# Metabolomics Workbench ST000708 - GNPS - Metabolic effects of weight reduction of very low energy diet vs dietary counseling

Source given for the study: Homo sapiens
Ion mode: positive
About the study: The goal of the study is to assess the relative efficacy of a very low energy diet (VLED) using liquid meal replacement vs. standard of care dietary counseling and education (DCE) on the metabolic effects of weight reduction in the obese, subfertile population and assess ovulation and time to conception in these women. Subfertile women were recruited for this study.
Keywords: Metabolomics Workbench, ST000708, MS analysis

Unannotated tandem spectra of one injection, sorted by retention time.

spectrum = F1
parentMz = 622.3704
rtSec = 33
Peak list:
(219.176,999); (562.174,375); (454.156,361); (437.179,284); (453.182,192); (404.192,182)
(620.375,169); (203.149,97); (438.201,95); (453.160,48); (404.253,45)

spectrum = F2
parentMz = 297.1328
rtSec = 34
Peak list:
(133.066,999); (297.136,825); (151.084,218); (105.083,127); (105.070,109); (194.087,74)
(184.014,72); (255.212,57); (85.039,49); (149.018,43)

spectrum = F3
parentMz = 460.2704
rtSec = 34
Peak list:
(460.267,999); (415.208,671); (119.086,373); (135.081,97); (281.136,79)

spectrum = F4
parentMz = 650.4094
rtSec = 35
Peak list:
(650.404,999); (219.174,585); (415.209,175); (119.087,54); (219.196,43); (437.194,34)
(135.079,28); (203.143,27); (648.328,26); (590.163,25)

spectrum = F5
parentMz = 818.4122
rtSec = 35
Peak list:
(415.211,999); (432.237,522); (818.409,289); (387.178,279); (404.205,156); (119.086,110)
(281.138,56)

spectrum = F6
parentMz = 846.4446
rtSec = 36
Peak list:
(415.211,999); (432.238,470); (846.440,234); (119.086,113); (281.138,68)

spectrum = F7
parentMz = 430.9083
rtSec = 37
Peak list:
(415.205,999); (133.066,653); (297.140,278); (119.088,141); (413.309,131); (135.080,112)
(279.142,108); (279.115,54)

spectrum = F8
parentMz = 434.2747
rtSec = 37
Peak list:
(417.217,999); (119.086,380); (120.089,256); (135.080,151); (136.083,108); (283.144,69)
(121.092,68); (282.141,48)

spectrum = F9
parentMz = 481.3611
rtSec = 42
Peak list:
(421.220,999); (287.148,103); (464.341,87); (446.339,86); (408.086,41)

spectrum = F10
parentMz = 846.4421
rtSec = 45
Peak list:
(415.212,999); (432.239,323); (846.443,195); (119.086,97); (281.139,59)

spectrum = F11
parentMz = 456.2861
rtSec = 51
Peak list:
(456.285,999); (88.114,373); (421.330,154); (403.319,116); (439.336,114); (385.306,61)
(375.349,43); (175.152,27); (231.214,25); (367.320,25); (279.230,25); (375.318,23)
(156.141,19); (454.698,16); (59.065,15)

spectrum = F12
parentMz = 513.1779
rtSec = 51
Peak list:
(513.177,999); (453.159,481); (379.110,101); (319.084,80); (233.047,38); (215.043,30)
(245.044,27); (259.061,26); (229.048,24); (289.073,22)
